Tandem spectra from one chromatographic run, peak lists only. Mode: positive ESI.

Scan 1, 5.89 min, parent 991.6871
m/z | Intensität
:--- | :---
104.1086 | 21
105.1116 | 1
184.0768 | 36
185.0789 | 2
258.1131 | 2
313.2780 | 1
478.3358 | 12
479.3374 | 3
496.3492 | 100
497.0772 | 2
497.3503 | 55
498.3515 | 7
510.3598 | 2
599.4469 | 2
991.6856 | 28

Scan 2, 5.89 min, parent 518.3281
m/z | Intensität
:--- | :---
95.0838 | 1
104.1083 | 34
105.1111 | 2
146.9834 | 22
162.9488 | 1
176.9951 | 1
184.0750 | 4
240.1013 | 2
257.2501 | 1
313.2769 | 23
314.2808 | 5
415.2267 | 3
459.2542 | 100
460.2571 | 20
461.2590 | 4
478.3328 | 4
485.7802 | 1
518.3275 | 12

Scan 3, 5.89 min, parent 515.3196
m/z | Intensität
:--- | :---
104.1083 | 33
125.0006 | 2
136.9328 | 1
146.9835 | 21
162.9479 | 3
163.0167 | 1
164.9929 | 1
176.9952 | 1
180.9590 | 3
184.0753 | 5
198.9683 | 2
212.0533 | 1
240.1021 | 2
257.2491 | 1
313.2773 | 27
314.2812 | 2
415.2276 | 3
419.2624 | 2
431.1940 | 1
437.2020 | 2
449.2029 | 3
459.2539 | 100
460.2563 | 10
478.2674 | 2
478.3345 | 8
479.3381 | 3
485.7810 | 2
515.3181 | 3

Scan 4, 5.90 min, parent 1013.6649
m/z | Intensität
:--- | :---
104.1082 | 39
105.1119 | 2
184.0757 | 7
378.9946 | 1
459.2538 | 32
460.2574 | 8
461.2614 | 2
478.3304 | 2
496.3447 | 16
497.3466 | 3
510.3589 | 4
515.3179 | 2
515.8199 | 1
516.3257 | 1
518.3278 | 100
519.3305 | 26
520.3359 | 5
521.3389 | 1
599.4440 | 2
673.2491 | 2
762.9916 | 2
763.4877 | 2
763.9835 | 1
991.6799 | 2
1010.6526 | 1
1011.1608 | 2
1011.6608 | 1
1013.6660 | 12

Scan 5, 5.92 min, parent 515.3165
m/z | Intensität
:--- | :---
104.1074 | 51
136.9314 | 5
146.9828 | 16
162.9476 | 4
180.9567 | 3
184.0744 | 8
198.9682 | 3
203.0464 | 2
212.0526 | 3
216.9810 | 2
236.9846 | 2
240.1019 | 2
260.9274 | 3
295.1931 | 2
313.2754 | 36
314.2814 | 4
334.9634 | 3
415.2223 | 5
437.1955 | 2
449.1988 | 4
459.2506 | 100
460.2509 | 11
467.2092 | 3
478.2632 | 4
478.3339 | 11
479.3372 | 4
485.7823 | 4
515.3141 | 3

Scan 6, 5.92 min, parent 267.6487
m/z | Intensität
:--- | :---
49.8951 | 22
98.9845 | 21
104.1079 | 100
107.0891 | 20
112.9901 | 74
115.9625 | 20
118.9209 | 52
124.9990 | 60
130.9938 | 21
135.1064 | 21
136.9310 | 97
150.0424 | 20
154.9409 | 21
162.9464 | 50
163.0140 | 21
163.9567 | 19
173.9652 | 20
180.9599 | 58
181.9604 | 34
184.0744 | 81
198.9665 | 29
202.9554 | 21
207.9138 | 21
210.9682 | 35
227.1201 | 20
242.1226 | 21
244.0314 | 20
263.1795 | 20

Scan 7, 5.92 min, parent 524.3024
m/z | Intensität
:--- | :---
104.1064 | 38
105.1095 | 7
125.0001 | 13
181.0275 | 9
184.0737 | 100
185.0783 | 9
220.0377 | 21
223.9961 | 8
232.0399 | 8
240.1034 | 14
258.0020 | 8
260.0015 | 8
282.0121 | 15
284.0061 | 8
299.0288 | 8
302.0258 | 8
311.0216 | 8
313.2774 | 8
339.2897 | 16
378.9871 | 7
419.2598 | 10
420.2644 | 7
478.3333 | 37
479.3325 | 11
496.2325 | 8
496.3402 | 16
497.2354 | 8
497.3397 | 14

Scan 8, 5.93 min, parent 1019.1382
m/z | Intensität
:--- | :---
102.0914 | 21
104.1081 | 59
106.1140 | 12
184.0731 | 58
227.0093 | 13
247.9942 | 14
254.0535 | 19
263.9507 | 15
285.3257 | 12
377.0480 | 13
458.2285 | 13
459.2533 | 42
460.2507 | 16
462.2455 | 13
467.8738 | 13
478.3281 | 15
496.3409 | 100
497.3462 | 39
498.3649 | 20
518.3222 | 63
519.3234 | 31
522.0125 | 16
532.2580 | 16
543.7706 | 13
553.5153 | 14
562.2668 | 17
958.5188 | 15
993.6589 | 13

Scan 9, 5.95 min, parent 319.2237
m/z | Intensität
:--- | :---
104.1046 | 17
122.9786 | 10
132.0887 | 10
136.9298 | 11
155.0048 | 11
159.0423 | 13
174.9063 | 10
184.0715 | 13
193.8808 | 12
199.9394 | 15
201.9368 | 12
206.1169 | 100
207.1203 | 10
207.1430 | 14
210.9036 | 10
212.8857 | 11
233.1946 | 10
254.9552 | 13
256.0238 | 28
258.0026 | 23
258.0154 | 20
262.1784 | 98
263.1833 | 15
272.0215 | 11
274.0349 | 13
281.0119 | 10
283.0750 | 11
284.0188 | 11

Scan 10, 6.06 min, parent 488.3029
m/z | Intensität
:--- | :---
98.9844 | 6
123.1196 | 3
155.0119 | 8
173.0179 | 8
184.0769 | 5
219.1363 | 4
235.1700 | 6
257.1504 | 100
257.1989 | 5
257.2450 | 11
258.1524 | 13
260.8959 | 3
263.1451 | 7
272.1541 | 7
275.1613 | 19
275.2537 | 3
276.1629 | 4
281.1593 | 52
309.1358 | 4
313.2725 | 60
314.2768 | 32
315.2794 | 10
380.2278 | 34
380.7302 | 14
381.2287 | 5
389.2302 | 14
389.7327 | 5
390.2285 | 5

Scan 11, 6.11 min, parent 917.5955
m/z | Intensität
:--- | :---
142.0272 | 1
155.0097 | 7
198.0519 | 2
216.0627 | 6
265.2512 | 4
266.2835 | 13
267.2866 | 4
284.2959 | 10
285.3035 | 2
308.2950 | 8
309.2965 | 2
339.2881 | 100
340.2916 | 25
341.2924 | 4
364.2606 | 2
419.2540 | 9
420.2874 | 9
421.2861 | 3
438.2959 | 59
439.2995 | 14
440.3044 | 4
462.2960 | 23
463.2992 | 4
480.0776 | 2
480.3082 | 67
480.3939 | 2
481.3113 | 16
482.3132 | 4

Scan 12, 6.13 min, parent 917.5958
m/z | Intensität
:--- | :---
124.0212 | 6
155.0116 | 7
173.0239 | 6
184.0722 | 10
198.0504 | 9
216.0623 | 7
247.2407 | 5
266.2848 | 15
267.2894 | 7
284.2915 | 9
285.2942 | 5
308.2956 | 13
339.2886 | 100
340.2913 | 29
419.2569 | 5
420.2822 | 16
421.2876 | 5
438.2968 | 51
439.2978 | 29
462.2976 | 23
463.3033 | 7
480.3058 | 63
481.3114 | 20
522.3477 | 8
523.3528 | 6
544.3317 | 5
601.1517 | 6
622.0203 | 8

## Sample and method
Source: Homo sapiens
Mass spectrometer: maXis
Preparation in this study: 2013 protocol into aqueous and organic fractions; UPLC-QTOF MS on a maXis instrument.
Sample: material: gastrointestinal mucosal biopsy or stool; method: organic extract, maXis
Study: Human dataset
MassIVE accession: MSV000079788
